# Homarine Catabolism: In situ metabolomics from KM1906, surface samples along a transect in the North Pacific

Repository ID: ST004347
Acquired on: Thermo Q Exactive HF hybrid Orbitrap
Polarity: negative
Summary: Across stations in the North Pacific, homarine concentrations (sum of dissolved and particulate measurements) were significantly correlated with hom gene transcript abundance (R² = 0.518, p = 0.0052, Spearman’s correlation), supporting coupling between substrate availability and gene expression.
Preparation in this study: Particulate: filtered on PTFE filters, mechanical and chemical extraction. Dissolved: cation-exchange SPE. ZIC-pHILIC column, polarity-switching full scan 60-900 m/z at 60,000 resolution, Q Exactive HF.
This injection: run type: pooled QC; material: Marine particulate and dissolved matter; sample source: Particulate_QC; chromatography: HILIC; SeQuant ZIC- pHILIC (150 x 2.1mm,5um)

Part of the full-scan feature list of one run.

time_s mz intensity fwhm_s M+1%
654 468.981 3.0e4 7 -
654 625.993 1.4e5 17 -
654 659.999 1.4e5 6 -
654 118.050 1.2e5 15 -
654 731.999 1.1e5 21 41
654 130.966 9.6e4 11 -
654 128.968 9.0e4 16 -
654 519.987 6.2e4 21 -
654 413.981 5.7e4 23 -
654 405.992 5.6e4 36 -
656 136.032 5.7e4 17 -
656 99.925 4.9e4 5 -
657 199.020 6.2e4 9 -
657 191.019 6.0e4 13 -
658 109.040 4.4e4 6 -
658 98.973 4.1e4 8 -
658 123.968 3.1e4 19 -
659 243.099 4.1e5 12 18
659 163.043 2.9e5 10 -
659 132.965 3.9e4 6 -
660 174.045 2.7e5 6 -
660 176.042 2.0e5 4 -
660 154.061 1.6e5 10 -
660 128.814 1.1e5 6 -
660 132.805 5.4e4 7 -
660 275.935 4.3e4 8 -
660 114.925 3.7e4 10 -
661 165.040 1.2e5 16 -
661 193.017 5.8e4 10 -
661 128.513 5.4e4 13 -
662 253.075 1.0e5 7 -
662 112.985 7.1e4 24 -
662 87.008 5.2e4 27 -
663 286.912 3.6e5 5 -
663 314.906 3.6e5 6 -
663 214.859 2.6e5 4 -
663 159.905 2.1e5 5 -
663 79.956 2.1e5 10 -
663 212.862 2.0e5 4 -
663 288.909 1.8e5 4 -
663 209.934 1.6e5 8 -
663 233.908 1.3e5 3 -
663 329.923 1.3e5 8 -
663 211.931 7.3e4 6 -
663 125.006 5.4e4 11 -
663 190.877 3.0e5 4 -
663 242.080 3.0e5 11 -
663 184.894 1.7e5 3 -
663 230.904 1.7e5 3 -
663 186.891 1.6e5 3 -
663 294.070 1.2e5 8 -
663 164.839 1.2e5 4 -
663 330.061 1.2e5 21 -
663 130.040 5.7e4 14 -
664 292.073 3.4e5 11 -
664 152.947 3.2e5 7 -
664 166.927 2.5e5 5 -
664 132.867 2.5e5 5 -
664 136.891 2.3e5 5 -
664 110.934 1.7e5 5 -
664 169.833 1.6e5 7 -
664 134.864 1.5e5 6 -
664 167.836 1.3e5 5 -
664 152.926 9.5e4 7 -
664 74.961 8.6e4 13 -
665 174.828 2.6e5 7 -
665 321.050 1.6e5 22 -
665 257.940 1.6e5 12 -
665 132.056 1.3e5 10 -
665 151.950 1.2e5 5 -
665 176.825 1.0e5 4 -
665 121.051 6.1e4 8 -
665 181.997 5.7e4 4 -
665 113.023 3.6e4 7 -
666 61.017 1.9e5 5 -
666 211.912 1.9e5 5 -
666 91.058 1.3e5 5 -
666 187.061 5.9e4 18 -
666 224.919 5.8e4 4 -
666 157.051 5.2e4 4 -
667 109.040 2.0e5 5 -
667 88.039 1.7e5 8 -
667 212.017 8.9e4 25 -
667 159.066 6.9e4 16 -
667 135.970 4.0e4 5 -
667 152.035 3.9e4 12 -
668 141.000 2.1e5 28 -
668 101.023 1.3e5 12 -
668 123.901 1.2e5 5 -
668 205.072 7.8e4 5 -
669 96.976 3.2e5 13 -
669 156.000 2.6e5 18 -
669 197.022 2.2e5 10 -
669 78.958 9.8e4 14 -
669 207.953 8.2e4 19 -
669 145.013 6.1e4 8 -
669 254.968 5.2e4 7 -
669 300.924 4.2e4 10 -
670 191.975 2.6e5 17 -
670 174.941 1.8e5 19 -
670 270.066 1.4e5 16 -
670 150.959 1.2e5 18 -
670 138.032 1.0e5 7 -
670 208.950 9.4e4 19 -
670 193.973 8.9e4 14 -
670 143.071 7.4e4 14 -
670 302.073 5.3e4 5 -
670 170.045 4.8e4 9 -
671 237.002 1.6e5 9 -
671 191.056 1.6e5 6 -
671 243.033 1.0e5 6 -
671 316.903 4.1e4 15 -
671 164.939 3.8e4 6 -
671 214.081 3.3e5 10 -
671 256.096 3.0e5 12 -
671 168.015 1.7e5 6 -
671 287.125 1.4e5 7 -
671 289.042 1.4e5 6 -
671 346.872 9.0e4 31 -
671 128.034 8.5e4 10 -
671 353.085 8.0e4 6 -
671 141.966 4.4e4 9 -
673 127.050 1.6e5 6 -
673 185.041 1.2e5 7 -
673 227.023 1.0e5 35 -
673 123.901 8.9e4 7 -
673 136.978 6.4e4 15 -
673 102.988 1.0e5 13 -
673 157.997 9.0e4 16 -
674 146.024 4.8e4 10 -
675 195.051 2.9e5 10 -
675 192.972 2.7e5 18 -
675 212.132 9.5e4 36 -
675 194.970 7.6e4 7 -
676 131.045 2.1e5 7 -
676 157.000 8.3e4 15 -
676 215.083 4.7e4 8 -
677 219.051 3.6e5 7 -
677 206.952 2.9e5 19 -
677 256.947 1.3e5 16 -
677 149.962 9.2e4 19 -
677 348.870 5.3e4 21 -
677 172.007 3.9e4 4 -
678 173.045 1.3e5 10 -
678 192.951 7.5e4 12 -
678 187.097 5.3e4 17 -
679 114.019 8.8e4 15 -
679 178.036 6.1e4 18 -
679 142.962 5.7e4 18 -
679 185.010 4.0e4 12 -
680 61.001 1.9e5 29 -
680 163.062 1.5e5 15 -
680 162.067 7.8e4 11 -
680 174.974 5.8e4 19 -
680 93.017 5.6e4 6 -
680 113.023 5.6e4 11 -
681 116.928 2.6e5 46 -
681 180.958 4.8e4 7 -
681 151.039 4.3e4 11 -
682 71.013 2.2e5 11 -
682 161.045 1.5e5 17 -
682 174.889 1.4e5 6 -
682 122.035 8.9e4 15 -
682 66.009 7.6e4 7 -
682 125.035 6.1e4 17 -
682 124.051 6.1e4 6 -
683 104.034 2.0e5 7 -
683 259.042 1.1e5 10 -
683 144.014 8.1e4 8 -
683 137.940 6.4e4 25 -
683 283.630 6.3e4 42 -
683 143.034 5.1e4 10 -
684 227.028 8.5e4 9 -
684 251.018 8.0e4 11 -
684 107.024 7.7e4 19 -
684 111.055 6.8e4 7 -
684 189.077 6.1e4 12 -
684 272.884 5.4e4 6 -
684 99.019 4.9e4 10 -
685 249.977 2.7e5 172 -
685 61.036 4.8e4 7 -
685 75.008 1.4e5 84 -
685 259.013 1.1e5 9 -
686 325.185 8.8e4 31 -
686 286.070 8.5e4 10 -
686 236.030 6.7e4 6 -
686 311.169 6.4e4 34 -
686 473.284 5.3e4 5 -
686 258.921 4.7e4 5 -
686 137.035 4.1e4 17 -
687 209.934 2.1e5 27 -
687 152.970 2.0e5 154 -
687 254.029 1.4e5 9 -
687 135.944 1.3e5 43 -
688 212.937 6.5e4 23 -
689 346.056 1.5e5 29 -
689 65.997 7.8e4 18 -
689 227.202 5.4e4 6 -
690 166.054 3.3e5 123 -
690 237.124 1.1e5 108 -
